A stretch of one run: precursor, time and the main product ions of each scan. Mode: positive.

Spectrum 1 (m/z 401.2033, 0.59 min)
70.0664  14 / 110.0729  11 / 147.0754  8 / 155.0836  20 / 205.0806  7 / 237.1199  10 / 244.1274  6 / 302.1330  100 / 303.1378  11 / 401.2014  14

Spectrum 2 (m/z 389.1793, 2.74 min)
70.0662  12 / 103.0545  4 / 120.0802  41 / 148.0599  4 / 199.1088  3 / 217.1313  7 / 245.1135  100 / 246.1165  9

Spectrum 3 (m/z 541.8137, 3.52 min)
70.0666  10 / 130.0492  8 / 147.0758  40 / 216.0971  10 / 216.1336  10 / 244.1287  100 / 245.1317  9 / 303.1310  9 / 397.1717  8 / 530.2930  9

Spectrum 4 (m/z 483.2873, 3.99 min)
70.0661  20 / 86.0958  11 / 183.1500  28 / 211.1451  23 / 215.1398  100 / 216.1400  13 / 308.1985  16 / 312.1902  8 / 391.2361  9 / 409.2458  12

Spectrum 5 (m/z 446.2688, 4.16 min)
70.0658  25 / 183.1492  17 / 211.1443  18 / 226.1186  59 / 229.1549  100 / 326.2079  33 / 339.2019  19 / 340.1620  81 / 341.1652  17 / 425.2517  26

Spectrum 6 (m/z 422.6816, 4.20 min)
120.0804  100 / 222.1017  21 / 287.1338  30 / 326.1463  19 / 335.1557  36 / 358.1600  94 / 358.6602  48 / 399.6780  42 / 400.1837  20 / 422.6825  29

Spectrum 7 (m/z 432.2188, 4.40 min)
120.0808  100 / 121.0847  11 / 141.1029  16 / 169.0978  19 / 199.1088  14 / 217.1342  12 / 227.1031  28 / 245.1275  12 / 298.1584  9 / 326.1717  10

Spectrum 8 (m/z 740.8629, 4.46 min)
166.0869  10 / 185.0931  10 / 217.1345  25 / 226.1562  21 / 233.0946  21 / 245.1285  11 / 263.1394  100 / 264.1435  20 / 611.3210  11 / 714.3805  13

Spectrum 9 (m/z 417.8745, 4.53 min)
86.0965  39 / 120.0842  22 / 136.0747  98 / 185.1663  34 / 272.1336  30 / 310.1467  44 / 391.6819  38 / 392.1858  25 / 394.1941  100 / 394.6961  45

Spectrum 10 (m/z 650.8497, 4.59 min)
136.0741  15 / 173.1280  23 / 201.1240  33 / 213.0867  12 / 230.1136  100 / 231.1148  13 / 300.1931  24 / 337.2234  32 / 365.2203  10 / 594.3238  16

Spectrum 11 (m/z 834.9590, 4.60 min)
136.0768  67 / 181.0967  48 / 197.1284  22 / 229.1553  63 / 275.1013  21 / 292.1289  100 / 421.1716  51 / 624.8756  35 / 625.3785  24 / 834.9596  51

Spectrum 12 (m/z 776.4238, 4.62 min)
230.1131  21 / 245.1133  100 / 246.1163  14 / 296.1972  16 / 331.1609  15 / 455.2649  12 / 583.3235  37 / 584.3264  13 / 626.3511  13 / 725.4193  23

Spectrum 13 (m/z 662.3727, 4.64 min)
245.1135  100 / 246.1154  13 / 296.1980  8 / 298.1761  21 / 342.1815  12 / 397.2451  26 / 455.2653  13 / 496.3130  25 / 583.3236  20 / 584.3278  8

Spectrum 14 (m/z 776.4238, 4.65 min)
230.1139  20 / 245.1133  100 / 246.1182  18 / 296.1957  18 / 331.1627  12 / 342.1819  11 / 455.2659  13 / 583.3245  31 / 584.3312  11 / 725.4177  20

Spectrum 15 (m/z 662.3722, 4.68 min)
199.1081  10 / 245.1136  100 / 246.1165  16 / 298.1757  20 / 342.1831  11 / 397.2454  23 / 455.2689  11 / 496.3134  23 / 583.3236  17 / 622.0297  27

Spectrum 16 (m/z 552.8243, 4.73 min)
86.0975  18 / 136.0758  75 / 193.0974  100 / 215.1395  13 / 221.0922  32 / 258.1089  17 / 288.2032  22 / 371.1914  16 / 401.2871  21 / 514.3723  19

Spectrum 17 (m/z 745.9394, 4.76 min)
183.1484  49 / 199.1077  55 / 209.0928  53 / 211.1452  55 / 227.1033  47 / 280.1655  64 / 326.1748  49 / 326.2073  63 / 342.2395  100 / 745.9432  65

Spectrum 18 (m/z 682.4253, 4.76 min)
86.0966  47 / 183.1499  48 / 185.1649  88 / 213.1598  50 / 231.1702  96 / 461.2685  35 / 510.8027  100 / 511.3032  59 / 567.3442  61 / 567.8456  53

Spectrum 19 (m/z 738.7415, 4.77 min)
136.0761  14 / 185.1641  14 / 213.1581  12 / 217.1341  10 / 229.1551  62 / 230.1544  8 / 263.1414  9 / 326.2079  100 / 327.2108  18 / 340.1600  21

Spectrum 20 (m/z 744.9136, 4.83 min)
169.1344  95 / 197.1287  24 / 229.1551  100 / 230.1604  21 / 338.1358  52 / 409.2092  51 / 437.2041  69 / 550.2899  14 / 624.8782  15 / 625.3842  20

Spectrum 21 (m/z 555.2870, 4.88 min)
120.0810  100 / 199.1079  15 / 217.1338  22 / 219.1488  28 / 223.1078  22 / 227.1030  37 / 245.1279  20 / 247.1440  18 / 326.1713  16 / 471.2246  12

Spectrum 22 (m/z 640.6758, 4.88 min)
136.0756  100 / 137.0793  12 / 169.1348  12 / 181.0975  30 / 197.1281  6 / 258.0793  5 / 275.0992  6 / 292.1296  20 / 293.1324  5 / 421.1694  5

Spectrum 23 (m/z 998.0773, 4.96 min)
211.1437  24 / 245.1131  76 / 249.1583  30 / 258.1078  45 / 405.2132  66 / 441.3084  33 / 534.2559  66 / 583.3255  29 / 827.4287  23 / 998.0725  100

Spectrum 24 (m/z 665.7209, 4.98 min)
70.0652  10 / 86.0956  16 / 136.0741  17 / 169.1353  13 / 183.1500  16 / 231.1715  11 / 245.1140  21 / 249.1585  13 / 534.2601  11 / 622.0295  100

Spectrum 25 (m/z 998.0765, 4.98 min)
211.1445  14 / 245.1138  100 / 258.1092  14 / 405.2156  17 / 455.2631  11 / 534.2568  19 / 583.3248  37 / 584.3310  13 / 827.4316  22 / 998.0663  36

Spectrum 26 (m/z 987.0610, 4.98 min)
245.1132  100 / 246.1165  11 / 342.1807  12 / 355.1614  7 / 455.2616  9 / 583.3241  38 / 584.3248  13 / 751.4310  9 / 827.4300  24 / 828.4327  11

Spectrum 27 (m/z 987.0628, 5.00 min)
245.1133  100 / 246.1176  14 / 342.1808  10 / 455.2642  9 / 472.2934  7 / 583.3254  42 / 584.3296  13 / 751.4361  7 / 827.4320  29 / 828.4308  12

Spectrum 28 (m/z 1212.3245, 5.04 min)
245.1134  100 / 246.1157  13 / 373.1721  7 / 455.2651  12 / 583.3231  41 / 584.3271  12 / 638.3501  7 / 827.4275  21 / 828.4323  10 / 1032.6096  8

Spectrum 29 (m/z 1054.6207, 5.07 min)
136.0765  33 / 227.1766  46 / 292.1285  49 / 390.2378  27 / 421.1719  44 / 441.3071  48 / 518.2958  28 / 638.3179  29 / 647.3394  72 / 1054.6221  100

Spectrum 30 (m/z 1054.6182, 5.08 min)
136.0749  35 / 227.1755  60 / 292.1291  56 / 390.2374  29 / 421.1732  49 / 441.3069  42 / 518.2982  34 / 534.2568  28 / 647.3398  74 / 1054.6207  100

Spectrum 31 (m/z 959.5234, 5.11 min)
201.1230  18 / 245.1137  100 / 246.1165  11 / 300.1901  19 / 342.1807  10 / 455.2635  14 / 583.3225  40 / 584.3286  11 / 638.3477  13 / 827.4260  14

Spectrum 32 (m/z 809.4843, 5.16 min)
120.0808  6 / 217.1324  7 / 245.1279  7 / 279.1712  6 / 342.1814  6 / 376.2222  15 / 473.2763  100 / 474.2789  33 / 475.2859  8 / 638.3543  6

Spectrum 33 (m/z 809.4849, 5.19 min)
120.0807  5 / 245.1271  5 / 279.1693  5 / 342.1841  6 / 376.2248  16 / 377.2268  5 / 473.2756  100 / 474.2795  28 / 572.3455  5 / 751.4354  9

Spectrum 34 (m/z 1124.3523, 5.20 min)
227.1030  40 / 326.1717  45 / 455.2656  29 / 475.2224  100 / 476.2248  26 / 583.3232  83 / 584.3194  22 / 638.3563  26 / 1057.5385  32 / 1058.5392  20

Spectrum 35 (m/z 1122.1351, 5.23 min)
136.0766  67 / 169.1335  84 / 197.1285  100 / 231.1717  77 / 310.2119  98 / 421.1719  70 / 441.3076  95 / 730.9527  79 / 731.4559  100 / 744.0795  70

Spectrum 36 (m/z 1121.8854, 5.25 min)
136.0761  66 / 169.1334  84 / 197.1287  69 / 231.1712  75 / 292.1285  66 / 310.2128  82 / 421.1716  64 / 441.3064  100 / 730.9543  82 / 731.4573  71

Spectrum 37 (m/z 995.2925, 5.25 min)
197.1286  29 / 213.1591  30 / 227.1033  74 / 326.1706  61 / 340.1619  26 / 455.2646  28 / 475.2195  91 / 583.3267  100 / 584.3256  31 / 638.3516  41

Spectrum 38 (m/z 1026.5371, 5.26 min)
136.0763  18 / 173.1292  29 / 201.1237  93 / 227.1037  14 / 300.1924  100 / 301.1966  15 / 340.1632  19 / 435.2562  14 / 463.2550  23 / 475.2270  31

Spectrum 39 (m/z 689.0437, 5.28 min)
136.0764  28 / 187.1075  100 / 401.2858  18 / 469.7406  14 / 470.2399  10 / 514.3654  13 / 617.3449  18 / 617.6785  12 / 618.0112  11 / 642.4310  17

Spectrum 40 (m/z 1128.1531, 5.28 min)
233.1647  31 / 261.1602  78 / 292.1306  23 / 374.2443  76 / 441.3079  39 / 537.3095  23 / 665.3663  25 / 794.4045  61 / 795.4138  30 / 1128.1553  100

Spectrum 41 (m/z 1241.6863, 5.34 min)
245.1132  100 / 441.3077  75 / 583.3248  76 / 730.9510  73 / 807.9080  59 / 808.4117  52 / 864.9472  54 / 1131.0776  57 / 1131.5741  61 / 1151.6910  67

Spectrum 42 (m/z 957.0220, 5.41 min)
199.1093  29 / 226.1199  29 / 227.1034  82 / 326.1706  38 / 340.1642  42 / 453.2460  38 / 455.2621  37 / 475.2213  82 / 583.3239  100 / 638.3481  43

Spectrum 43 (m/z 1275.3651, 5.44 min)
227.1022  35 / 326.1713  41 / 475.2215  100 / 476.2263  22 / 583.3268  59 / 584.3295  26 / 638.3528  24 / 1032.6118  27 / 1057.5400  24 / 1058.5444  20

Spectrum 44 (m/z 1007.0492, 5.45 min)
201.1228  33 / 227.1026  76 / 300.1923  60 / 326.1723  44 / 340.1627  43 / 453.2453  33 / 455.2635  41 / 475.2239  100 / 583.3239  88 / 638.3499  38

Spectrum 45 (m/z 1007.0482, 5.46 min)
201.1237  32 / 227.1032  85 / 249.1269  35 / 300.1898  60 / 326.1706  64 / 340.1617  53 / 453.2448  37 / 475.2213  100 / 583.3234  90 / 584.3239  36

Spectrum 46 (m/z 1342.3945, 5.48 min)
227.1026  28 / 326.1719  26 / 475.2225  100 / 476.2258  20 / 583.3234  58 / 584.3286  22 / 638.3529  24 / 1032.6095  23 / 1057.5393  38 / 1058.5397  23

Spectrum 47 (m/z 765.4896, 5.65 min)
120.0794  16 / 233.1664  51 / 234.1673  11 / 245.1845  10 / 261.1601  100 / 262.1626  19 / 374.2433  61 / 375.2477  10 / 521.3150  19 / 634.3925  9

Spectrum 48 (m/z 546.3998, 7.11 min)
89.0600  79 / 133.0835  100 / 147.0784  17 / 177.1114  53 / 209.1198  27 / 273.2246  32 / 335.2605  16

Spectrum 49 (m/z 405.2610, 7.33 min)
171.0611  3 / 283.2623  14 / 284.2694  4 / 293.1327  4 / 405.2618  100

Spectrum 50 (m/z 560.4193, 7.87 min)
121.0658  45 / 133.0845  54 / 147.0797  22 / 165.0886  44 / 177.1109  31 / 209.1136  21 / 261.2213  100 / 262.2218  26 / 305.2475  82 / 403.2334  24

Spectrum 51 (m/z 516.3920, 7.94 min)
89.0595  67 / 121.0637  66 / 133.0805  45 / 177.1108  57 / 261.2234  87 / 305.2458  57 / 359.2009  100 / 360.2133  44

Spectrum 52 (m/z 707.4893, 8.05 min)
133.0873  4 / 707.4902  100

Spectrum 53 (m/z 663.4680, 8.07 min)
622.0327  9 / 663.4653  100

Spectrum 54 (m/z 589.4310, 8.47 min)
587.5500  2 / 589.4281  100

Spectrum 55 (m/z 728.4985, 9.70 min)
117.0909  5 / 728.4957  100

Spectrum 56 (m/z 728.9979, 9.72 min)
563.3775  5 / 632.5670  5 / 727.4973  8 / 729.0027  100

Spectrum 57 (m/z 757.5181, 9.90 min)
175.1363  3 / 184.0743  28 / 447.2961  4 / 755.4520  6 / 757.5163  100

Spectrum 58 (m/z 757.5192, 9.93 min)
157.1181  4 / 184.0727  21 / 215.1474  3 / 447.2912  4 / 506.3442  3 / 563.3862  6 / 621.4277  4 / 679.4695  4 / 755.4492  6 / 757.5183  100

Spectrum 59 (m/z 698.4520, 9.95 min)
87.0451  7 / 577.5200  6 / 578.5284  6 / 599.5090  8 / 601.5315  6 / 603.5339  32 / 604.5433  7 / 675.4427  12 / 675.9427  7 / 698.4496  100

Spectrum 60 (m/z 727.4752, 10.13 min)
87.0426  4 / 120.9657  4 / 265.2487  4 / 533.3264  4 / 605.5425  4 / 626.5248  3 / 704.4599  7 / 704.9585  7 / 725.5147  4 / 727.4694  100

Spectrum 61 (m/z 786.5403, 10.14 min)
117.0919  3 / 175.1334  3 / 184.0735  53 / 185.0765  3 / 389.2527  2 / 447.2979  3 / 505.3330  4 / 563.3746  3 / 621.4172  3 / 786.5370  100

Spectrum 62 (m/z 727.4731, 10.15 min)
87.0452  6 / 604.5431  6 / 626.5221  7 / 627.5385  8 / 631.5678  5 / 704.4710  7 / 727.4738  100

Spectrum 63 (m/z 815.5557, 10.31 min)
157.1041  4 / 175.1353  3 / 184.0733  55 / 185.0791  2 / 337.1068  4 / 505.3358  3 / 563.3812  3 / 679.4625  4 / 680.4658  2 / 815.5610  100

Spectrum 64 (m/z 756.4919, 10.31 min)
184.0741  19 / 417.2449  6 / 591.3685  5 / 657.5855  5 / 659.6135  5 / 733.4844  6 / 756.4943  100

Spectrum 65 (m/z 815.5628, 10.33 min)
117.0907  2 / 184.0738  56 / 185.0785  3 / 186.1225  3 / 389.2283  3 / 447.2884  3 / 505.3378  3 / 563.3735  2 / 621.4156  3 / 815.5607  100

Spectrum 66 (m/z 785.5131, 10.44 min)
87.0433  5 / 184.0730  30 / 417.2493  6 / 475.2879  5 / 533.3271  3 / 591.3785  5 / 649.4156  6 / 762.4999  7 / 765.5010  3 / 785.5111  100

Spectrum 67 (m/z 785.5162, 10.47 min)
184.0733  42 / 200.1235  3 / 319.2109  5 / 417.2473  5 / 475.3010  3 / 762.4954  4 / 762.5436  4 / 763.0086  4 / 785.5121  100

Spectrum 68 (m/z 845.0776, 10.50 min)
184.0752  11 / 186.1258  4 / 389.2523  4 / 447.2906  6 / 563.3768  4 / 621.4138  5 / 661.6149  12 / 662.6107  9 / 843.5016  6 / 845.0818  100

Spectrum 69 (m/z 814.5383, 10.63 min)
184.0737  24 / 200.1259  4 / 417.2541  3 / 475.2884  4 / 533.3320  4 / 591.3715  6 / 649.4063  4 / 707.4583  3 / 766.4839  4 / 814.5332  100

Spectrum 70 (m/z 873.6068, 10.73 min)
184.0744  35 / 447.2964  4 / 563.3782  5 / 621.4123  3 / 679.4641  3 / 680.4617  3 / 737.4980  3 / 870.6821  5 / 871.7032  4 / 873.6011  100

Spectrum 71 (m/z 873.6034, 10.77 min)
99.0818  4 / 117.0924  3 / 175.1333  4 / 184.0733  25 / 186.1248  6 / 505.3311  4 / 563.3750  3 / 621.4092  2 / 679.4650  4 / 873.6026  100

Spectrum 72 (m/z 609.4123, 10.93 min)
608.7411  11 / 609.0754  6 / 609.4119  81 / 609.7494  100

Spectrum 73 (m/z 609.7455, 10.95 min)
310.3170  5 / 389.2549  7 / 467.2984  4 / 505.3387  4 / 563.3752  4 / 606.7001  4 / 609.7462  100

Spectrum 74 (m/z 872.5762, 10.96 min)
157.1231  3 / 184.0762  14 / 417.2499  4 / 475.2969  6 / 533.3259  4 / 591.3732  5 / 649.4197  4 / 650.4192  3 / 707.4562  7 / 872.5751  100

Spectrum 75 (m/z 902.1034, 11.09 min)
157.1236  4 / 475.2905  4 / 533.3318  4 / 591.3718  7 / 649.4099  4 / 707.4409  5 / 765.4996  7 / 823.5373  3 / 899.6199  5 / 902.0961  100

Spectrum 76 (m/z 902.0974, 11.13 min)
417.2406  4 / 475.2893  5 / 533.3322  4 / 591.3752  6 / 707.4492  4 / 881.5788  4 / 899.1274  4 / 899.6010  3 / 900.1176  4 / 902.1008  100

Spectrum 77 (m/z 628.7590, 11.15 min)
313.1956  4 / 380.2473  5 / 621.4138  4 / 628.7612  100

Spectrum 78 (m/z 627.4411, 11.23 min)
87.0452  9 / 438.7908  9 / 542.0103  13 / 560.0189  8 / 624.0360  100 / 624.3890  11 / 625.0391  9

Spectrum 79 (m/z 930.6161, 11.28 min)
87.0449  4 / 186.1268  3 / 417.2474  2 / 475.2919  4 / 533.3254  3 / 591.3694  5 / 707.4474  3 / 823.5358  5 / 928.6361  4 / 930.6194  100

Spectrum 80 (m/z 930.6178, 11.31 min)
87.0439  3 / 475.2865  6 / 533.3329  4 / 591.3669  3 / 649.4197  6 / 707.4556  4 / 765.4975  7 / 881.5797  3 / 928.1483  3 / 930.6180  100

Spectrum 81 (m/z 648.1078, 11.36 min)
409.2701  6 / 438.7878  5 / 447.2989  5 / 525.3467  6 / 648.1039  100

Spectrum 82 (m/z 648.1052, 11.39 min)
389.2562  4 / 409.2763  3 / 445.2784  3 / 467.3203  3 / 648.1060  100

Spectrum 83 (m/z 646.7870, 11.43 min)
380.2463  52 / 389.2545  92 / 409.2644  100 / 438.2822  80 / 447.2904  81 / 448.3000  70 / 475.2924  54 / 505.3391  85 / 621.4136  68 / 632.0854  49

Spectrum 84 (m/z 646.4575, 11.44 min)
313.1916  40 / 371.2408  56 / 380.2443  38 / 409.2665  69 / 447.2950  100 / 505.3335  46 / 510.3260  42 / 525.3494  46 / 563.3727  90 / 632.4235  39

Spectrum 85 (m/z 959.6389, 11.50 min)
87.0453  7 / 99.0808  6 / 175.1335  5 / 475.2876  5 / 591.3659  5 / 649.4199  7 / 765.5032  6 / 823.5287  4 / 957.6616  6 / 959.6370  100

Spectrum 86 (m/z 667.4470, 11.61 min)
157.1027  5 / 651.7701  4 / 667.4483  100

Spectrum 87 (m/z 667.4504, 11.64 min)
87.0448  4 / 157.0991  4 / 371.2345  5 / 380.2420  4 / 409.2635  7 / 438.2827  6 / 452.2854  3 / 651.4336  4 / 651.7637  4 / 667.4474  100

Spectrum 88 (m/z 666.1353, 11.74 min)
136.0637  72 / 186.1263  61 / 389.2432  54 / 409.2624  47 / 438.2879  70 / 467.3094  52 / 563.3755  73 / 651.4294  73 / 651.7790  100

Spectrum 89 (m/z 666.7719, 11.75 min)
322.2165  8 / 380.2492  13 / 409.2627  9 / 429.2811  9 / 447.2984  12 / 475.2816  8 / 496.3362  9 / 505.3304  9 / 533.3311  8 / 666.7653  100

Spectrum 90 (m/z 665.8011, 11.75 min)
117.0926  72 / 311.2949  53 / 409.2677  79 / 467.3214  53 / 467.7944  75 / 505.3342  100 / 563.3792  68 / 651.7856  87 / 663.4627  94 / 665.8000  70

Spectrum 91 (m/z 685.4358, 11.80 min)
609.4049  1 / 685.4361  100

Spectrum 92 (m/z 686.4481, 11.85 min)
423.2679  3 / 475.2876  2 / 533.3313  3 / 670.7786  4 / 671.1141  3 / 671.4552  3 / 683.4280  4 / 686.4482  100

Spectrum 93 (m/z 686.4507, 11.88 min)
452.2876  4 / 475.2871  5 / 533.3280  3 / 591.3775  4 / 670.7821  9 / 671.1207  4 / 671.4511  2 / 683.4385  4 / 684.4375  4 / 686.4503  100

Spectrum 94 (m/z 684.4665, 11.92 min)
87.0451  82 / 438.2859  62 / 452.2823  98 / 467.3115  80 / 475.2802  92 / 533.3253  71 / 649.4198  58 / 671.1072  71 / 671.4537  100

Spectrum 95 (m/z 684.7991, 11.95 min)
438.2955  75 / 452.7883  79 / 467.3163  81 / 481.3091  69 / 559.5199  86 / 591.3721  71 / 670.7883  100 / 671.1287  83 / 671.4461  96 / 681.4097  69

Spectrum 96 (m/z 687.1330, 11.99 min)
175.1348  2 / 389.2476  3 / 409.2661  5 / 447.2896  4 / 621.4104  2 / 670.7820  5 / 671.1188  3 / 671.4503  4 / 685.4348  14 / 687.1344  100

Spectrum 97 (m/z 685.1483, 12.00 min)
409.2724  45 / 467.3161  33 / 497.3352  45 / 621.4222  31 / 670.7852  100 / 671.1122  36 / 679.4617  50 / 683.4359  67

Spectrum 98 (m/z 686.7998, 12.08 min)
175.1348  3 / 313.1998  3 / 380.2531  3 / 389.2541  2 / 438.2834  4 / 467.3060  3 / 525.3293  3 / 683.4293  4 / 686.7987  100

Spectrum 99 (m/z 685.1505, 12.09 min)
175.1282  84 / 331.2089  79 / 409.2724  100 / 525.3422  87 / 670.7759  80 / 683.4479  98

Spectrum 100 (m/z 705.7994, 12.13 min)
452.2899  5 / 539.3389  4 / 591.3812  5 / 686.8056  6 / 690.1273  9 / 690.4715  8 / 690.7916  6 / 705.7979  100

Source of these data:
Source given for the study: food fermentation metagenome
Instrument: maXis
Preparation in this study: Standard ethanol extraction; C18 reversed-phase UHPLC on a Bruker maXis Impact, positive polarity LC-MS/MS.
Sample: food category: Cheese_cow_hard; extract: ethanol; material: cheddar cheese; method: C18 RP-UHPLC, positive, maXis Impact
Dataset: GFOP - Food - Plate7 cheese
